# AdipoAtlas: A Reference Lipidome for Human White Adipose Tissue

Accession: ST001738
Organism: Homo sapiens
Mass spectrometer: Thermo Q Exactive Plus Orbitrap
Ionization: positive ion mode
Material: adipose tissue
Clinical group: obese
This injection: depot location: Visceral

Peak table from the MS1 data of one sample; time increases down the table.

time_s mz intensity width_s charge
117 329.324 2.4e5 13 -
117 212.092 2.9e5 6 -
118 328.321 8.7e5 11 -
118 549.917 4.3e5 12 -
118 403.284 4.3e5 5 -
118 165.077 3.6e5 6 -
118 167.093 3.4e5 5 -
118 351.980 3.1e5 8 -
118 557.376 2.8e5 16 -
119 245.095 3.9e5 14 -
119 206.140 3.8e5 11 -
119 172.133 3.2e5 7 -
119 181.145 2.6e5 5 -
119 315.309 2.1e5 11 -
120 215.139 4.1e5 6 -
120 198.076 3.0e5 12 -
121 165.051 1.3e6 5 -
121 165.113 1.1e6 12 -
121 171.101 8.6e5 4 -
121 214.161 6.1e5 10 -
121 1024.678 5.7e5 23 1
121 824.564 3.9e5 30 2
121 392.300 3.1e5 7 -
121 203.129 2.4e5 12 -
121 208.155 2.3e5 8 -
121 218.140 2.2e5 10 -
121 549.416 6.5e5 11 -
121 152.082 2.4e5 14 -
121 462.290 2.2e5 13 -
122 264.232 6.4e5 7 -
122 214.084 3.3e5 12 -
122 314.305 1.2e6 11 -
122 302.305 6.9e5 9 1
122 322.271 6.5e5 8 -
122 301.286 6.0e5 9 -
122 507.369 5.5e5 12 -
122 285.134 4.3e5 17 -
122 326.305 3.7e5 7 -
122 416.230 3.4e5 8 -
122 524.862 3.3e5 3 -
122 265.252 2.9e5 6 -
122 508.288 2.5e5 37 -
122 625.283 2.3e5 10 -
122 176.988 2.3e5 61 -
123 556.871 6.8e5 17 -
123 535.400 4.4e5 11 -
123 160.973 3.9e5 10 -
123 534.312 3.8e5 43 -
123 610.312 3.6e5 9 -
123 838.580 2.7e5 21 -
123 374.913 4.0e5 5 -
124 543.863 4.8e5 36 -
124 251.150 1.4e6 19 1
124 191.102 1.2e6 14 -
124 609.309 9.2e5 16 -
124 180.087 8.9e5 68 -
124 281.185 3.8e5 7 -
124 280.263 3.6e5 8 -
124 411.233 3.4e5 12 -
124 1109.774 3.1e5 32 -
124 561.363 2.8e5 9 2
124 744.509 2.0e5 3 -
124 336.567 2.0e5 15 3
125 284.258 9.7e5 9 1
125 374.578 4.3e5 9 -
125 252.268 4.2e5 8 -
125 163.133 4.1e5 181 -
125 242.130 3.5e5 6 -
125 355.220 3.3e5 18 -
125 507.870 3.1e5 13 -
125 273.117 2.9e5 12 -
125 311.194 2.1e5 4 -
125 524.361 4.3e5 10 -
125 362.241 3.1e5 29 -
125 308.256 3.0e5 7 -
125 514.878 2.9e5 4 -
126 237.134 2.0e6 22 -
126 251.135 1.4e6 13 -
126 364.269 8.7e5 6 1
126 811.050 6.8e5 6 -
126 286.283 5.5e5 7 -
126 670.462 4.3e5 13 -
126 230.102 3.1e5 7 -
126 535.901 2.9e5 8 -
126 369.224 2.5e5 7 -
126 203.091 2.4e5 7 -
126 825.568 2.2e5 6 -
126 172.105 2.2e5 9 -
126 286.285 2.1e5 7 -
126 227.200 2.7e5 10 -
126 347.243 2.4e5 6 -
127 214.095 2.7e5 9 -
127 287.271 2.4e5 9 -
127 238.253 2.2e5 11 -
127 290.296 2.1e5 32 -
127 557.377 3.5e5 9 -
127 211.094 2.6e5 12 -
128 171.101 1.3e6 7 -
128 345.290 5.0e5 6 -
128 670.964 3.8e5 9 -
128 238.138 3.1e5 20 -
128 254.248 2.5e5 10 -
128 153.113 2.1e6 15 -
128 272.258 8.7e5 10 1
128 203.177 2.4e5 9 -
129 300.281 6.1e5 9 -
129 413.348 4.5e5 10 -
129 485.308 3.7e5 20 -
129 399.333 2.9e5 10 -
129 550.387 2.4e5 6 2
129 170.012 2.6e5 13 -
130 810.549 5.7e5 32 -
130 543.361 7.8e5 36 -
130 211.109 6.2e5 8 -
130 229.012 4.7e5 16 -
130 541.262 4.3e5 9 -
130 167.093 4.2e5 7 -
130 592.398 2.5e5 8 -
131 525.288 1.0e6 12 -
131 192.124 9.3e5 7 -
131 211.039 4.1e5 13 -
131 233.151 3.5e5 7 -
131 214.095 2.8e5 13 -
131 164.093 2.6e5 21 -
131 161.082 6.4e5 3 -
131 179.093 5.2e5 3 -
131 227.128 3.6e5 7 -
131 202.109 3.3e5 6 -
131 188.023 3.2e5 14 -
131 181.108 3.2e5 4 -
131 514.377 3.1e5 14 -
131 188.093 2.9e5 4 -
131 155.047 2.8e5 12 -
132 272.185 2.5e6 13 1
132 158.027 2.5e6 52 -
132 165.077 6.5e5 3 -
132 156.077 2.9e5 3 -
132 811.552 2.8e5 34 -
132 244.227 2.2e5 7 -
132 214.084 3.3e5 8 -
132 199.096 3.0e5 4 -
133 242.175 3.0e5 11 -
133 217.014 2.3e5 13 -
134 227.125 1.0e6 9 1
134 571.429 7.6e5 11 1
134 280.186 5.4e5 7 -
134 692.406 3.1e5 18 -
134 526.291 2.5e5 12 -
134 362.759 2.2e5 12 -
134 536.372 4.8e5 12 2
134 229.050 3.4e5 19 -
135 246.243 2.4e6 7 -
135 419.774 6.6e5 5 2
136 571.931 4.9e5 11 -
136 280.520 2.6e5 6 -
136 247.246 3.5e5 7 -
136 546.876 2.1e5 10 -
136 534.356 2.1e5 12 1
137 214.084 3.0e5 13 -
138 304.263 4.2e5 11 1
138 546.374 3.8e5 7 -
138 529.382 3.1e5 15 2
139 578.382 5.8e5 14 2
139 557.915 2.4e5 11 -
139 353.232 8.2e5 6 1
140 312.202 7.2e5 4 1
140 192.125 5.7e5 8 -
140 168.113 5.5e5 19 -
140 162.076 3.9e5 67 -
141 557.413 3.7e5 11 1
142 155.129 5.2e5 6 -
142 169.108 5.0e5 5 -
142 181.145 3.3e5 2 -
142 169.145 3.3e5 5 -
142 191.129 3.0e5 7 -
142 455.260 2.8e5 10 -
142 221.151 2.6e5 8 -
142 183.124 2.3e5 13 -
142 202.107 4.7e5 12 -
143 455.297 2.7e5 15 -
143 214.095 2.5e5 12 -
143 372.451 2.2e5 5 -
144 692.476 5.0e5 10 2
145 192.124 9.1e5 2 1
145 229.120 3.5e5 6 -
145 206.104 3.2e5 3 -
145 152.101 2.6e5 3 -
145 215.104 2.5e5 19 -
145 154.117 2.3e5 9 -
145 272.162 2.0e5 14 -
145 324.694 1.6e6 12 2
145 317.143 8.1e5 13 1
145 316.180 3.1e5 8 2
145 464.358 3.1e5 6 -
145 536.390 2.7e5 7 -
145 327.171 2.0e5 8 -
146 295.161 1.6e6 13 -
146 335.154 2.0e5 6 -
147 235.129 9.8e5 13 1
147 335.684 4.0e5 11 -
148 569.314 1.4e6 5 1
148 192.123 1.2e6 12 -
148 407.315 8.4e5 5 1
148 653.335 8.4e5 10 1
148 212.092 5.1e5 5 -
148 560.328 4.3e5 8 1
148 860.593 2.4e5 27 -
148 614.411 2.1e5 7 2
148 196.097 2.1e5 5 -
148 293.143 2.1e5 4 -
148 593.442 1.2e6 5 2
148 585.288 4.0e5 5 -
149 163.098 2.4e6 3 -
149 165.113 1.5e6 4 1
149 183.102 1.3e6 5 1
149 190.109 9.3e5 4 -
149 167.093 6.3e5 6 -
149 177.113 5.8e5 6 -
149 194.140 5.7e5 4 -
149 204.124 5.5e5 3 -
149 180.124 5.1e5 11 -
149 152.118 5.0e5 3 -
149 165.077 4.8e5 9 -
149 208.119 2.7e5 4 -
149 164.093 2.4e5 6 -
149 153.077 2.3e5 3 -
149 258.146 2.1e5 12 -
150 377.233 7.7e5 8 2
150 436.327 7.2e5 6 1
150 600.395 6.8e5 5 2
150 832.562 5.7e5 13 1
150 555.364 5.5e5 5 1
150 558.385 4.4e5 5 2
150 578.338 3.6e5 34 1
150 594.445 3.2e5 5 -
150 155.107 3.0e5 5 -
150 441.282 2.7e5 5 -
150 273.192 2.6e5 7 -
150 551.395 2.3e5 7 2
150 165.091 2.2e5 8 -
150 364.225 2.1e5 7 -
150 565.374 1.2e6 30 2
150 150.112 7.9e5 9 1
150 601.403 5.8e5 21 2
150 579.426 5.7e5 5 2
150 333.144 4.6e5 6 1
150 301.118 4.4e5 10 -
150 846.578 3.9e5 22 2
150 579.390 3.7e5 27 2
150 789.038 3.4e5 7 -
150 173.117 2.4e5 4 -
150 869.594 2.4e5 5 -
150 736.432 2.2e5 8 1
151 833.064 5.2e5 11 2
151 854.575 4.1e5 22 2
151 568.387 3.1e5 6 -
151 615.419 2.5e5 16 1
152 394.518 3.7e5 5 -
152 525.353 3.2e5 5 3
152 394.267 4.3e5 5 2
152 315.816 3.6e5 5 -
153 315.615 3.0e5 5 -
155 244.227 6.0e5 5 -
155 214.084 3.4e5 13 -
156 314.232 8.3e5 4 1
156 190.180 3.0e5 4 -
156 473.308 2.0e5 5 -
157 184.986 3.1e5 8 -
157 228.113 3.0e5 6 -
157 188.118 2.2e5 7 -
157 195.113 3.2e5 9 -
157 214.095 2.7e5 8 -
158 413.251 8.9e5 5 1
158 714.489 4.6e5 8 2
159 171.026 3.4e5 4 -
159 587.387 1.5e6 19 2
159 811.051 3.2e5 7 -
159 398.341 3.0e5 5 1
159 869.092 2.9e5 8 -
159 499.286 2.2e5 6 -
159 372.250 2.2e5 5 -
160 615.455 1.2e6 5 2
160 430.960 8.0e5 9 3
160 323.723 6.0e5 10 -
160 210.074 5.6e5 4 -
160 259.180 3.1e5 3 -
160 313.209 1.1e6 5 2
160 190.109 9.0e5 11 -
160 304.696 8.4e5 5 -
160 208.097 6.8e5 5 -
160 180.124 5.9e5 9 -
160 258.979 5.8e5 3 -
160 158.092 3.1e5 12 -
160 189.113 2.4e5 9 -
160 576.063 2.4e5 11 -
161 629.314 3.4e5 6 -
161 868.590 3.3e5 11 -
161 637.432 2.8e5 15 1
161 357.167 2.8e5 7 -
161 245.151 2.3e5 9 -
162 357.697 1.2e6 6 2
162 623.918 4.5e5 10 -
162 349.184 3.3e5 7 2
162 315.156 3.0e5 5 -
162 307.174 2.5e5 5 -
162 890.604 2.4e5 9 2
162 580.398 2.3e5 5 2
162 613.340 1.0e6 5 1
162 384.253 7.9e5 9 1
162 604.354 4.5e5 8 1
162 152.071 4.3e5 5 -
163 203.139 1.5e6 8 1
163 697.361 8.5e5 7 1
163 166.086 5.4e5 8 -
163 315.687 4.3e5 5 2
163 305.198 3.9e5 4 -
163 394.518 3.7e5 5 -
163 622.364 3.4e5 23 -
163 315.816 3.4e5 4 -
163 876.588 3.1e5 11 2
163 416.227 2.8e5 4 -
163 152.082 2.7e5 15 -
163 315.615 2.5e5 5 -
163 384.582 2.4e5 7 3
163 613.403 2.2e5 7 1
163 485.308 1.8e6 5 1
163 338.193 6.4e5 6 2
163 601.439 4.9e5 5 2
163 504.348 4.3e5 5 2
163 394.266 3.8e5 5 2
163 252.928 3.6e5 5 -
163 599.747 2.5e5 7 -
164 336.567 9.8e5 5 3
164 252.677 6.1e5 6 -
164 293.191 3.6e5 4 2
164 315.148 1.1e6 4 1
164 179.093 5.6e5 13 -
165 339.187 1.9e6 12 1
165 609.400 1.2e6 23 2
165 623.416 6.6e5 11 1
165 336.253 5.5e5 6 1
165 254.175 5.2e5 4 -
165 473.410 3.3e5 4 1
165 637.933 2.3e5 16 -
165 316.285 2.2e5 8 -
165 270.279 1.9e6 7 1
165 302.305 1.6e6 7 1
165 279.155 1.4e6 15 1
165 455.297 1.4e6 5 1
165 406.202 1.4e6 4 1
165 323.472 9.3e5 8 2
165 236.149 6.1e5 10 -
165 293.160 4.8e5 5 -
165 241.131 4.1e5 6 -
165 284.295 3.4e5 10 -
165 256.263 3.2e5 11 -
165 622.408 3.0e5 5 2
165 590.402 2.8e5 9 3
165 214.084 2.8e5 16 -
165 575.728 2.7e5 10 -
165 162.149 2.7e5 4 -
165 399.748 2.4e5 7 -
165 226.191 2.3e5 4 -
166 219.124 1.3e6 11 1
166 414.336 7.2e5 5 1
166 190.134 4.8e5 4 -
166 202.109 4.2e5 11 -
166 289.286 3.9e5 3 -
166 310.271 2.7e5 6 -
166 460.226 2.5e5 14 -
166 249.219 2.4e5 4 -
166 183.088 2.3e5 11 -
166 216.124 2.3e5 9 -
166 408.317 2.9e5 4 -
167 280.227 1.1e6 4 1
167 399.246 6.0e5 8 -
167 610.403 3.9e5 15 -
167 736.501 3.5e5 7 -
167 214.085 2.8e5 10 -
167 214.095 2.8e5 13 -
167 508.384 2.3e5 7 -
168 242.175 1.3e6 5 3
168 209.103 6.7e5 7 -
168 244.227 5.9e5 4 -
168 409.152 2.6e5 4 -
168 312.289 2.1e5 5 -
168 151.098 2.5e6 11 -
168 153.113 2.2e6 12 -
168 165.113 1.6e6 3 -
168 361.169 1.2e6 15 -
168 362.759 1.2e6 5 2
168 178.109 1.1e6 7 -
168 350.269 1.1e6 8 1
168 192.124 1.1e6 5 1
168 167.129 8.6e5 3 -
168 176.093 8.1e5 11 -
168 179.129 6.3e5 3 -
168 204.124 5.8e5 3 -
168 167.093 5.6e5 10 -
168 206.140 5.5e5 3 -
